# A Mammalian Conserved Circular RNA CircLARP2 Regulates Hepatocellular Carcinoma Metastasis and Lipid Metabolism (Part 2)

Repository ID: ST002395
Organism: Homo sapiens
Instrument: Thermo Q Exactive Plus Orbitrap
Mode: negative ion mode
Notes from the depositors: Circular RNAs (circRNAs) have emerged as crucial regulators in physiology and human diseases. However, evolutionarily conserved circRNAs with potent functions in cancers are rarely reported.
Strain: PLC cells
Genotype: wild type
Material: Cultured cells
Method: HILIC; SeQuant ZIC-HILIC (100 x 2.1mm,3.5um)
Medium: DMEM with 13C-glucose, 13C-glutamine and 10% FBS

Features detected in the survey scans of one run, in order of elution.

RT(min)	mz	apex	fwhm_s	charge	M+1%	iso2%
10.31	132.868	4.2e5	3	-	-	-
10.33	843.660	2.4e5	3	1	41	24
10.33	792.613	1.8e5	3	1	50	-
10.34	132.868	4.4e5	1	-	-	-
10.36	121.029	3.6e5	41	-	-	-
10.37	690.604	5.3e5	3	1	59	50
10.37	694.618	3.6e5	2	1	45	64
10.37	776.550	2.0e5	2	1	66	68
10.37	796.548	1.6e5	3	1	61	-
10.37	132.868	5.2e5	3	-	-	-
10.37	728.561	3.9e5	3	1	49	26
10.37	160.892	2.1e5	25	-	-	-
10.37	889.573	1.6e5	9	-	-	-
10.38	129.976	3.6e5	5	-	-	-
10.42	132.868	5.1e5	2	-	-	-
10.42	113.989	3.1e5	20	-	-	-
10.44	664.589	1.8e5	3	-	-	-
10.45	129.976	3.8e5	2	-	-	-
10.45	888.569	1.7e5	6	-	-	-
10.49	117.919	3.4e5	14	-	-	-
10.49	887.566	2.6e5	33	-	-	-
10.50	423.421	1.9e5	3	1	37	-
10.50	199.931	1.6e5	16	1	19	-
10.52	324.877	1.7e5	7	-	-	-
10.53	102.957	8.0e5	4	-	-	-
10.53	100.926	4.6e5	33	-	-	-
10.53	159.979	2.1e5	9	-	-	-
10.54	714.844	4.4e5	7	-	-	-
10.54	657.889	2.7e5	7	-	-	-
10.54	725.876	2.3e5	6	-	-	-
10.54	522.914	2.2e5	7	-	-	-
10.54	918.806	1.7e5	5	-	-	-
10.54	673.875	1.6e5	4	-	-	-
10.54	742.831	1.5e5	7	-	-	-
10.55	129.976	6.5e5	8	-	-	-
10.55	128.950	4.3e5	28	-	-	-
10.55	284.877	3.9e5	7	1	21	-
10.55	674.843	2.6e5	7	1	21	-
10.55	312.909	2.2e5	7	1	33	-
10.55	220.965	1.5e5	8	-	-	-
10.56	442.894	1.0e6	7	1	10	32
10.56	374.906	9.8e5	7	1	6	33
10.56	792.860	9.6e5	6	-	-	-
10.56	510.881	9.3e5	7	-	-	-
10.56	102.957	8.6e5	4	-	-	-
10.56	578.869	8.4e5	7	1	11	33
10.56	402.894	7.9e5	8	-	-	-
10.56	646.856	6.6e5	6	-	-	-
10.56	860.848	6.5e5	6	1	15	10
10.56	538.869	5.1e5	7	-	-	-
10.56	226.963	5.0e5	15	-	-	-
10.56	266.919	5.0e5	8	-	-	-
10.56	200.859	4.6e5	6	-	-	-
10.56	117.919	4.2e5	5	-	-	-
10.56	333.938	4.0e5	7	-	-	-
10.56	782.832	3.5e5	6	1	15	-
10.56	265.950	3.4e5	7	-	-	-
10.56	288.953	3.3e5	7	-	-	-
10.56	928.835	3.3e5	6	1	19	11
10.56	156.981	3.0e5	8	-	-	-
10.56	132.942	3.0e5	7	-	-	-
10.56	424.928	2.9e5	6	-	-	-
10.56	222.841	2.9e5	7	-	-	-
10.56	850.819	2.8e5	5	-	-	-
10.56	318.952	2.8e5	8	-	-	-
10.56	356.940	2.8e5	7	-	-	-
10.56	197.963	2.2e5	7	-	-	-
10.56	430.925	2.2e5	8	-	-	-
10.56	648.854	2.0e5	7	-	-	-
10.56	590.902	1.9e5	5	-	-	-
10.56	498.913	1.8e5	8	-	-	-
10.56	716.841	1.6e5	5	-	-	-
10.56	215.921	1.5e5	7	-	-	-
10.56	401.925	2.7e5	7	-	-	-
10.56	469.913	2.4e5	7	-	-	-
10.56	114.990	1.7e5	11	-	-	-
10.57	334.906	9.0e5	8	1	12	-
10.57	317.951	6.9e5	8	-	-	-
10.57	470.881	5.5e5	8	-	-	-
10.57	453.926	5.2e5	7	1	38	-
10.57	385.939	5.2e5	7	1	37	-
10.57	240.929	5.0e5	8	-	-	-
10.57	512.878	3.2e5	7	-	-	-
10.57	537.900	2.3e5	7	-	-	-
10.57	362.938	2.3e5	8	-	-	-
10.57	250.964	2.2e5	12	-	-	-
10.57	605.888	1.9e5	7	-	-	-
10.57	188.903	1.8e5	8	-	-	-
10.57	294.950	1.7e5	6	-	-	-
10.57	793.863	1.5e5	6	-	-	-
10.57	996.823	1.5e5	5	-	-	-
10.58	589.901	4.7e5	7	-	-	-
10.58	170.944	3.8e5	8	-	-	-
10.58	606.856	3.6e5	7	-	-	-
10.58	104.954	3.4e5	8	-	-	-
10.58	492.915	2.6e5	7	-	-	-
10.58	296.890	2.1e5	6	-	-	-
10.58	560.902	2.0e5	6	-	-	-
10.58	113.926	1.9e5	17	-	-	-
10.62	871.723	1.5e5	4	-	-	-
